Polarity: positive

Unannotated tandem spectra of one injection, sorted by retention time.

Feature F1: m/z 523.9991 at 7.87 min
VS (>70%) | 523.9952
W (<10%) | 89.0580 501.0274 149.0831 177.1102 178.1183 155.0926 166.0914 521.3492 521.3870 97.0954 369.7659 196.0912 117.0881 133.0865 202.0795 436.2289 516.6655

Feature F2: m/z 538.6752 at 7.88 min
VS (>70%) | 538.6761
W (<10%) | 146.0925 537.0410 537.0081 89.0596 495.7808 523.2779 265.1595 216.0917 214.1266 483.1781 166.0906 423.1718 482.2624 535.6520 536.3907 90.0630 458.7702

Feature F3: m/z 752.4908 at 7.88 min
VS (>70%) | 752.4893
M (10-30%) | 750.0156
W (<10%) | 750.5207 748.5193 749.5245 177.1145 133.0864 741.5145 89.0581 199.1234 679.4353 300.1851 693.6460 719.9838 748.2679 636.3341 450.2985 553.3583

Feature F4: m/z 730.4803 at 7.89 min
VS (>70%) | 730.4774
W (<10%) | 89.0585 727.9996 221.1339 728.4935 155.0950 133.0853 124.0837 312.3008 358.2763 720.4908 177.1089 168.1077 145.0875 271.1812 325.2682 341.3457 397.7433

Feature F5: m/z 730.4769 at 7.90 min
VS (>70%) | 730.4771
M (10-30%) | 727.9970
W (<10%) | 728.4977 89.0582 177.1125 133.0865 243.1508 221.1304 287.1748 83.0838 571.9785 571.3235 723.4329 265.1701 687.0627 87.0424 281.2406 678.0803

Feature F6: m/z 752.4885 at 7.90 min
VS (>70%) | 752.4883
M (10-30%) | 750.5215
W (<10%) | 748.5219 89.0576 750.0036 749.5239 133.0855 144.0798 221.1410 726.0674 686.4626 83.0831 731.3919 422.3484 425.0109 494.7978 532.3339 717.3817

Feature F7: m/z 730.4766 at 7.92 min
VS (>70%) | 730.4772
W (<10%) | 728.0026 728.5012 133.0858 243.1493 117.0880 89.0608 169.1996 80.0525 385.3667 719.9982 639.3552 723.9509 443.2992 262.1921 139.0544 234.1368 356.2691

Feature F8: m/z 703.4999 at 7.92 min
VS (>70%) | 703.5012
W (<10%) | 697.4717 688.7788 133.0825 700.0979 166.0889 168.0993 517.2715 701.4838 221.1394 685.0018 697.9677 701.5322 469.1600 700.9203 377.2059 657.3636 119.8563

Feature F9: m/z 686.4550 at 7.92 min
VS (>70%) | 686.4499
W (<10%) | 243.1516 89.0592 199.1215 265.1683 684.4666 683.9696 133.0852 221.1387 683.4442 80.0547 177.1119 509.2752 111.0723 297.3139 284.8239 274.1713 127.1471

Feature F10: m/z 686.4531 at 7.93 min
VS (>70%) | 686.4498
W (<10%) | 89.0570 683.9791 684.4764 177.1086 133.0858 683.9304 675.4564 676.7582 419.3226 243.1589 458.3570 309.1764 543.3849 683.4593 684.6326 144.0755 199.1152

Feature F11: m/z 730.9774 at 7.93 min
VS (>70%) | 730.9788
M (10-30%) | 728.4982
W (<10%) | 727.9938 177.1114 89.0570 83.0876 155.0979 664.4382 133.0795 729.3093 309.1904 124.0766 303.7668 80.0539 169.1118 441.2842 485.3639 234.1811

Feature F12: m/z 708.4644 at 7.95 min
VS (>70%) | 708.4630
W (<10%) | 706.4770 133.0867 265.1628 705.9787 697.4787 705.5158 331.2166 221.1372 664.9387 177.1142 419.3403 232.1208 340.2016 341.3373 299.1789 698.0006 163.0961

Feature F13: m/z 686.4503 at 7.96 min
VS (>70%) | 686.4486
W (<10%) | 683.9634 684.4734 177.1116 89.0560 221.1361 675.9681 243.1534 325.2863 653.4384 97.0974 678.4874 679.0701 665.4039 591.6035 357.1590 297.3448 95.0879

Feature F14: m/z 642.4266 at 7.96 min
VS (>70%) | 642.4225
W (<10%) | 177.1133 89.0592 133.0836 188.1064 85.0998 222.1394 424.3144 640.4481 639.9445 632.4384 221.1398 265.1613 375.2142 516.3161 243.1491 111.0702 276.1643

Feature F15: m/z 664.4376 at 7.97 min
VS (>70%) | 664.4377
W (<10%) | 662.4634 661.9555 133.0817 661.4796 199.1215 177.1147 341.3372 221.1372 155.1733 327.1925 243.1473 358.2812 622.0212 660.3803 653.4410 662.8334 265.1620

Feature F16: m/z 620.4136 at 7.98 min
VS (>70%) | 620.4102
S (30-70%) | 540.0067
M (10-30%) | 393.9701 245.9370 331.9512 413.9788 477.9901 475.9931 247.9313 558.0171 455.9869 290.9289 351.9573 287.9466 289.9439 329.9566 415.9689 243.9418

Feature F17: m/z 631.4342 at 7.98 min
VS (>70%) | 355.0723 225.0428 299.0634
S (30-70%) | 223.0648 254.1429 371.0986 133.0838 306.1827 89.0613 177.1070
M (10-30%) | 228.1761 613.3192 166.0928 374.0974 372.0717 323.1997 430.0900 598.0502

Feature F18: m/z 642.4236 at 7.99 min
VS (>70%) | 642.4246
W (<10%) | 639.9406 640.4485 133.0851 631.9431 89.0579 221.1387 199.1236 631.4257 144.0790 276.1647 303.2498 385.3779 243.1463 177.1102 610.4197 265.1822 609.4343

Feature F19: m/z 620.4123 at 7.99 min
VS (>70%) | 620.4096
S (30-70%) | 540.0043
M (10-30%) | 393.9700 331.9525 413.9750 245.9369 477.9897 287.9449 558.0142
W (<10%) | 475.9942 329.9590 455.9860 289.9424 247.9289 246.9183 269.9368 267.9424 415.9738

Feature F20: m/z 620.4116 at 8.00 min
VS (>70%) | 620.4115
S (30-70%) | 540.0059
M (10-30%) | 245.9368 558.0173 331.9531 475.9946 247.9310 477.9899
W (<10%) | 413.9751 393.9713 455.9894 267.9405 243.9382 287.9469 269.9368 289.9409 351.9604 329.9561

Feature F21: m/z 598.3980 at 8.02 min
VS (>70%) | 598.3973
W (<10%) | 595.9219 596.4247 89.0584 177.1089 133.0850 587.4183 199.1238 97.1008 155.0974 166.0870 91.0881 303.2757 385.3693 472.2910 565.4125 587.9119 596.4656

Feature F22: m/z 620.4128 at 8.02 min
VS (>70%) | 620.4110 540.0068
S (30-70%) | 558.0176
M (10-30%) | 477.9880 393.9704 455.9845 475.9928 331.9544 413.9757 245.9382 289.9427 351.9581 287.9463 269.9365 267.9395 285.9500 274.9314 311.9502

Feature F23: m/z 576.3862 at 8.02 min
VS (>70%) | 576.3858
W (<10%) | 133.0876 199.1231 574.4055 124.0792 573.3900 177.1110 565.3875 89.0602 127.1466 397.2426 570.1780 155.0968 375.2003 455.1966 166.0933 134.0925 569.3328

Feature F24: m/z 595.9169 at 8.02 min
VS (>70%) | 595.9128
S (30-70%) | 133.0838 89.0607 177.1089 587.4023
M (10-30%) | 166.0920 199.1254 341.3517 502.2983 144.0748 149.0399 279.1249 314.2382 292.9535 565.9140 102.0666 111.0704 539.4301

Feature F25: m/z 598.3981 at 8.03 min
VS (>70%) | 598.3983
W (<10%) | 596.4127 587.4066 334.2671 177.1150 587.9181 243.1507 486.8431 595.9221 266.9554 380.2919 587.2790 124.0779 437.2230 210.1168 354.2206 513.3735 533.5317

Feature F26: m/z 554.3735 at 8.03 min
VS (>70%) | 554.3707
M (10-30%) | 89.0578
W (<10%) | 133.0829 221.1394 177.1134 543.3829 232.1301 543.8668 395.2103 408.2332 133.9665 155.0986 253.1209 427.1479 161.1160 360.2991 97.1012 142.0905

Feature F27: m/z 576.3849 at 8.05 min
VS (>70%) | 576.3853
W (<10%) | 89.0574 574.3992 199.1199 573.9014 221.1352 565.3903 133.0806 210.1209 565.8968 124.0827 181.9371 212.1354 148.0165 206.0408 219.1150 439.2541 435.8355

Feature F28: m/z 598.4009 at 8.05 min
VS (>70%) | 598.3974
W (<10%) | 89.0578 587.3962 472.2798 525.2838 111.0714 596.4387 217.0758 532.8355 385.3851 577.0627 155.0994 320.9969 438.2505 587.9023 472.7781 251.0397 559.2184

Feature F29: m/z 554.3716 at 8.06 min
VS (>70%) | 554.3723
W (<10%) | 133.0845 89.0587 117.0900 552.3923 217.0813 309.1883 284.1694 543.8979 144.0784 418.2564 253.3009 219.0456 428.7686 551.3859 551.9209 221.1456 175.0961

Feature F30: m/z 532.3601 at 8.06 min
VS (>70%) | 532.3585
W (<10%) | 133.0855 395.7311 89.0575 188.0996 530.3732 513.3950 199.1241 218.9344 521.3692 102.0810 221.1378 177.1221 513.3132 493.3613 406.2462 298.1691 499.3520
